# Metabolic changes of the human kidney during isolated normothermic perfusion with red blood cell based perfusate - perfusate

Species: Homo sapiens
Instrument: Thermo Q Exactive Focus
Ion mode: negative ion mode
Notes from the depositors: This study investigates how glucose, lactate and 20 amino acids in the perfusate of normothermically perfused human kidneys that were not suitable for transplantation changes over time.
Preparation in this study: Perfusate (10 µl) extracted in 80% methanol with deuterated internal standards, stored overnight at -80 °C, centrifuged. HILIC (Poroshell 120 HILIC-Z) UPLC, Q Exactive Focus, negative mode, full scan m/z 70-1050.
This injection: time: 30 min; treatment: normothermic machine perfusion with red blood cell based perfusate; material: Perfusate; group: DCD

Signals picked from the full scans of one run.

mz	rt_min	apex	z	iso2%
197.061	0.31	2.9e5	-	-
165.935	0.31	2.7e5	-	-
397.108	0.31	2.2e5	-	-
139.932	0.31	2.2e5	-	-
381.113	0.31	2.0e5	-	-
289.087	0.31	1.9e5	-	-
227.071	0.31	1.8e5	-	-
243.066	0.31	1.7e5	-	-
141.924	0.31	1.4e5	-	-
261.839	0.31	1.4e5	-	-
287.994	0.31	1.3e5	-	-
163.917	0.31	1.3e5	-	-
113.926	0.31	1.3e5	-	-
301.831	0.31	1.2e5	1	-
204.904	0.31	1.1e5	-	-
300.776	0.31	1.1e5	-	-
149.060	0.31	9.8e4	-	-
163.040	0.31	9.6e4	-	-
165.055	0.31	9.0e4	-	-
228.067	0.31	8.8e4	-	-
149.024	0.31	8.0e4	-	-
337.905	0.31	7.9e4	-	-
203.904	0.31	7.6e4	-	-
616.554	0.31	7.4e4	1	-
348.898	0.31	7.1e4	-	-
164.895	0.31	6.6e4	-	-
112.040	0.31	5.9e4	-	-
191.071	0.31	5.8e4	-	-
250.891	0.31	5.3e4	-	-
201.056	0.31	5.1e4	-	-
211.076	0.31	5.0e4	-	-
179.071	0.31	5.0e4	-	-
179.035	0.31	4.9e4	-	-
346.992	0.31	4.5e4	-	-
225.854	0.31	4.5e4	-	-
177.055	0.31	4.4e4	-	-
297.243	0.31	4.3e4	-	-
197.856	0.31	4.2e4	-	-
127.076	0.31	3.8e4	-	-
338.760	0.32	2.8e5	1	-
214.071	0.32	2.7e5	-	-
219.175	0.32	2.6e5	1	-
123.902	0.32	2.6e5	-	-
185.925	0.32	2.5e5	-	-
500.627	0.32	2.5e5	1	-
105.989	0.32	2.4e5	-	-
249.970	0.32	2.3e5	-	-
237.817	0.32	2.1e5	-	-
162.893	0.32	2.0e5	-	-
108.922	0.32	2.0e5	-	-
438.686	0.32	1.9e5	-	-
503.940	0.32	1.8e5	-	-
514.635	0.32	1.5e5	1	-
160.893	0.32	1.4e5	-	-
238.836	0.32	1.2e5	-	-
156.945	0.32	1.2e5	-	-
319.776	0.32	1.2e5	-	-
260.860	0.32	1.2e5	-	-
174.016	0.32	1.2e5	-	-
497.632	0.32	1.1e5	1	-
159.894	0.32	1.1e5	-	-
238.913	0.32	1.1e5	-	-
213.851	0.32	9.7e4	-	-
258.864	0.32	9.6e4	-	-
439.686	0.32	9.4e4	-	-
156.895	0.32	9.2e4	-	-
300.979	0.32	9.2e4	-	-
200.851	0.32	9.0e4	-	-
312.790	0.32	9.0e4	-	-
264.968	0.32	8.8e4	-	-
160.954	0.32	8.5e4	-	-
538.611	0.32	8.5e4	1	-
599.551	0.32	7.8e4	-	-
699.476	0.32	7.5e4	-	-
449.000	0.32	7.0e4	-	-
199.076	0.32	6.6e4	-	-
198.931	0.32	6.4e4	-	-
123.989	0.32	6.1e4	-	-
200.858	0.32	5.6e4	-	-
661.612	0.32	5.6e4	-	-
600.552	0.32	5.3e4	-	-
150.056	0.32	5.2e4	-	-
336.766	0.32	5.1e4	-	-
195.114	0.32	5.0e4	-	-
415.696	0.32	5.0e4	-	-
233.826	0.32	4.9e4	-	-
163.076	0.32	4.8e4	-	-
181.014	0.32	4.7e4	-	-
127.897	0.32	4.3e4	-	-
166.914	0.32	4.3e4	-	-
350.076	0.32	4.3e4	-	-
196.912	0.32	4.2e4	-	-
436.691	0.32	4.1e4	-	-
147.005	0.32	4.0e4	-	-
585.853	0.32	4.0e4	-	-
162.019	0.32	3.9e4	-	-
202.903	0.32	3.9e4	-	-
149.944	0.32	3.9e4	-	-
264.944	0.32	3.8e4	-	-
145.051	0.32	3.7e4	-	-
155.046	0.32	3.7e4	-	-
142.925	0.32	3.7e4	-	-
272.794	0.32	3.7e4	-	-
129.019	0.32	3.3e4	-	-
100.926	0.32	3.2e4	-	-
137.892	0.33	2.9e5	-	-
232.825	0.33	2.4e5	-	-
292.837	0.33	1.5e5	-	-
296.828	0.33	1.3e5	-	-
161.108	0.33	1.2e5	-	-
395.756	0.33	1.1e5	-	-
334.745	0.33	8.3e4	1	-
138.890	0.33	8.1e4	-	-
147.946	0.33	7.1e4	-	-
187.051	0.33	5.8e4	-	-
396.754	0.33	4.7e4	-	-
420.753	0.33	4.4e4	-	-
520.678	0.33	4.0e4	-	-
163.008	0.33	3.7e4	-	-
239.836	0.33	3.6e4	-	-
162.934	0.33	3.4e4	-	-
272.820	0.33	3.2e4	-	-
201.906	0.33	2.8e5	-	-
394.756	0.33	2.5e5	-	-
259.864	0.33	4.7e4	-	-
148.096	0.34	1.2e5	-	-
175.124	0.34	9.2e4	-	-
96.986	0.34	7.2e4	-	-
138.910	0.34	5.6e4	-	-
209.130	0.34	4.7e4	-	-
141.067	0.34	3.7e4	-	-
183.097	0.35	7.9e4	-	-
76.970	0.35	7.1e4	-	-
183.934	0.36	2.4e5	-	-
221.874	0.36	8.5e4	-	-
156.103	0.36	3.4e4	-	-
156.921	0.37	1.2e5	-	-
145.077	0.38	1.3e5	-	-
223.872	0.38	5.8e4	-	-
340.796	0.38	3.9e4	-	-
317.890	0.39	3.5e4	-	-
338.795	0.39	3.4e4	-	-
196.853	0.40	6.0e4	-	-
96.977	0.40	5.8e4	-	-
125.900	0.40	4.8e4	-	-
316.890	0.41	1.5e5	-	-
112.001	0.41	3.5e4	-	-
172.958	0.41	2.8e5	-	-
152.035	0.41	2.2e5	-	-
394.867	0.41	7.6e4	1	-
143.916	0.41	5.4e4	-	-
174.887	0.42	4.5e4	-	-
125.900	0.44	4.0e4	-	-
87.045	0.45	2.3e5	-	-
194.856	0.45	5.8e4	-	-
157.006	0.46	5.0e4	-	-
158.956	0.47	9.2e4	-	-
315.893	0.47	3.4e4	-	-
151.043	0.47	4.2e4	-	-
95.980	0.54	8.4e4	-	-
125.900	0.56	4.1e4	-	-
287.082	0.58	6.9e4	1	-
240.871	0.58	3.3e4	-	-
125.900	0.60	4.1e4	-	-
156.005	0.61	8.9e4	-	-
196.903	0.61	1.1e5	-	-
235.953	0.62	3.5e4	-	-
196.910	0.65	3.3e4	-	-
118.005	0.67	4.0e4	-	-
125.900	0.73	3.7e4	-	-
192.911	0.74	1.4e5	-	-
134.080	0.78	3.4e4	-	-
100.986	0.79	5.5e4	-	-
83.033	0.81	9.6e4	-	-
276.931	0.82	5.1e4	-	-
214.047	0.85	4.1e4	-	-
125.900	0.89	3.6e4	-	-
101.981	0.90	5.7e4	-	-
134.973	0.91	9.3e4	-	-
190.859	0.92	3.6e4	-	-
217.878	0.94	3.5e4	-	-
433.141	1.03	3.9e4	-	-
246.950	1.04	2.2e5	-	-
98.949	1.04	3.2e4	-	-
200.020	1.06	3.4e4	-	-
371.055	1.07	4.1e4	-	-
178.963	1.07	3.3e4	-	-
162.982	1.09	5.3e4	-	-
321.210	1.09	5.1e4	-	-
197.020	1.10	3.4e4	-	-
151.040	1.10	2.1e5	1	-
204.981	1.10	9.3e4	-	-
279.164	1.10	6.2e4	-	-
222.077	1.10	5.3e4	-	-
337.205	1.10	4.4e4	-	-
203.002	1.11	4.5e4	-	-
350.125	1.11	3.1e4	-	-
309.174	1.12	2.2e5	1	-
213.023	1.12	1.5e5	-	-
188.986	1.13	1.6e5	-	-
